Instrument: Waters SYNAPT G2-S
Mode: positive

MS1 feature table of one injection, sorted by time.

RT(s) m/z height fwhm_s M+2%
582 298.879 3.5e2 10 -
582 500.855 3.4e2 6 -
582 294.172 2.6e2 12 -
582 374.844 2.4e2 6 -
583 364.963 4.6e2 14 -
583 476.792 4.6e2 14 -
583 318.879 3.6e2 9 -
583 556.787 3.3e2 11 -
583 236.925 2.8e2 20 -
583 363.367 2.6e2 8 -
583 378.849 2.2e2 27 -
585 358.870 5.3e2 9 -
585 238.914 3.9e2 16 -
585 376.352 2.8e2 22 -
585 278.906 2.0e2 8 -
585 458.846 2.0e2 5 -
585 256.115 1.9e2 16 -
586 293.095 4.5e2 7 -
586 238.916 3.2e2 13 -
586 340.926 2.8e2 16 -
586 200.996 2.6e2 15 -
586 811.367 2.3e2 6 -
586 204.967 1.9e2 12 -
587 234.905 4.3e2 12 -
587 176.959 3.2e2 9 -
587 442.873 2.2e2 13 -
588 230.245 6.3e2 34 -
588 420.891 6.0e2 11 -
588 256.925 5.8e2 12 -
588 160.058 2.2e2 7 -
588 348.323 2.2e2 17 -
588 318.882 2.2e2 10 -
588 389.393 2.2e2 20 -
589 536.157 4.4e2 13 -
589 492.766 3.2e2 12 -
589 762.219 2.9e2 6 -
589 763.203 2.9e2 51 -
589 538.813 2.4e2 20 -
589 522.836 2.3e2 9 -
590 332.879 4.9e2 12 -
590 278.908 2.3e2 15 -
590 621.274 1.9e2 4 -
592 340.931 2.2e2 6 -
592 458.844 2.1e2 12 -
592 366.406 2.0e2 8 -
593 356.871 2.8e2 16 -
593 401.120 2.4e2 8 -
594 205.116 3.6e2 4 -
594 277.125 2.4e2 12 -
595 423.196 3.5e2 4 -
595 130.085 3.1e2 8 -
596 487.148 4.2e2 9 -
596 169.132 3.2e2 13 -
596 831.287 2.5e2 12 -
597 688.181 2.8e2 7 -
599 363.157 4.5e2 6 -
599 573.187 3.6e2 10 -
599 557.215 3.6e2 10 -
599 250.036 2.7e2 24 -
599 471.174 2.6e2 18 -
599 460.473 2.6e2 28 -
599 438.835 2.5e2 12 -
600 363.368 2.0e2 5 -
601 811.371 2.0e2 9 -
602 535.232 3.2e2 49 -
602 746.267 2.1e2 11 -
603 528.504 2.0e2 17 -
604 706.320 2.5e2 18 -
606 212.233 4.1e2 6 -
606 536.158 3.7e2 93 -
606 168.046 2.1e2 14 -
607 420.893 2.5e2 7 -
607 762.224 2.3e2 17 -
607 175.117 2.2e2 13 -
607 133.062 2.2e2 55 -
608 763.212 3.3e2 9 -
608 620.288 2.2e2 8 -
609 811.362 2.8e2 16 -
610 612.166 3.1e2 12 -
610 799.239 2.5e2 48 -
610 418.239 2.1e2 19 -
611 281.047 4.0e2 15 -
611 165.111 2.0e2 10 -
612 688.190 4.0e2 10 -
612 341.014 3.4e2 15 -
613 259.115 2.6e2 25 -
613 552.252 2.5e2 10 -
613 376.353 2.1e2 7 -
615 346.127 3.5e2 8 -
615 534.248 3.4e2 21 -
615 324.924 2.9e2 29 -
615 181.168 2.3e2 12 -
615 516.538 2.2e2 47 -
615 416.854 2.0e2 6 -
615 324.181 2.0e2 7 -
616 138.054 4.3e2 5 -
616 111.090 3.1e2 9 -
616 310.129 3.0e2 8 -
616 472.178 2.8e2 6 -
616 343.292 2.0e2 4 -
617 275.104 3.7e2 13 -
617 488.502 2.8e2 9 -
617 277.125 2.4e2 12 -
617 402.405 2.1e2 21 -
617 512.409 1.9e2 10 -
618 230.245 5.4e2 15 -
618 176.960 2.3e2 6 -
618 195.111 2.1e2 9 -
619 309.162 5.8e2 21 -
619 285.331 3.8e2 16 -
619 155.068 3.1e2 26 -
619 558.214 2.7e2 21 -
619 236.925 2.4e2 8 -
619 352.210 2.4e2 22 -
619 363.163 2.1e2 7 -
619 225.121 2.0e2 17 -
619 170.080 2.0e2 10 -
619 166.083 2.0e2 24 -
620 206.042 4.9e2 14 -
620 169.131 4.2e2 14 -
620 340.899 3.6e2 8 -
620 259.118 3.3e2 6 -
620 488.156 3.2e2 16 -
620 226.176 2.3e2 17 -
620 295.127 2.2e2 11 -
620 537.161 2.0e2 11 -
620 242.065 2.0e2 10 -
621 643.247 6.5e2 20 -
621 182.188 4.0e2 7 -
621 210.110 3.2e2 35 -
621 273.142 3.0e2 12 -
621 291.148 2.8e2 6 -
621 530.524 2.5e2 25 -
621 256.115 2.3e2 24 -
621 432.177 2.2e2 18 -
621 346.307 1.9e2 26 -
622 459.192 2.5e2 16 -
622 346.130 2.0e2 14 -
623 729.283 5.1e2 12 -
623 124.086 4.8e2 10 -
623 460.471 2.2e2 24 -
624 363.159 4.5e2 5 -
624 423.196 3.4e2 16 -
624 725.329 3.3e2 14 -
624 746.261 2.6e2 16 -
624 196.876 2.4e2 20 -
624 414.163 2.2e2 26 -
624 392.245 2.2e2 12 -
624 224.090 2.1e2 10 -
624 738.610 2.0e2 13 -
625 252.106 6.4e2 23 -
625 269.299 3.2e2 20 -
625 310.126 2.9e2 12 -
625 725.338 2.9e2 9 -
625 308.182 2.8e2 7 -
625 242.101 2.6e2 10 -
625 679.318 2.2e2 16 -
626 149.024 3.4e2 18 -
626 310.130 2.4e2 12 -
626 623.297 2.0e2 16 -
627 182.079 5.1e2 9 -
627 186.019 4.5e2 21 -
627 423.191 4.4e2 13 -
627 250.034 4.3e2 24 -
627 169.132 4.0e2 22 -
627 253.152 3.4e2 7 -
627 277.124 3.3e2 5 -
627 300.113 3.1e2 8 -
627 255.131 3.0e2 8 -
627 268.259 2.5e2 15 -
627 474.460 2.3e2 17 -
627 815.331 2.1e2 8 -
627 658.502 2.1e2 47 -
627 644.247 2.1e2 13 -
627 175.117 1.9e2 13 -
627 259.112 1.9e2 11 -
628 552.257 6.0e2 22 -
628 836.227 5.3e2 72 -
628 729.284 4.7e2 19 -
628 156.064 3.9e2 30 -
628 314.142 2.2e2 9 -
628 230.987 2.1e2 9 -
628 236.995 1.9e2 6 -
629 831.296 6.2e2 22 -
629 836.222 5.8e2 10 -
629 643.253 5.7e2 22 -
629 745.257 5.7e2 27 -
629 215.013 4.5e2 7 -
629 258.276 4.4e2 19 -
629 326.374 3.8e2 25 -
629 450.227 3.8e2 8 -
629 660.228 2.5e2 6 -
629 403.118 2.5e2 9 -
629 236.926 2.2e2 7 -
631 189.158 4.3e2 19 -
631 528.505 2.3e2 31 -
631 228.086 2.2e2 11 -
632 317.082 2.0e2 17 -
632 535.226 1.9e2 13 -
633 199.178 2.4e2 30 -
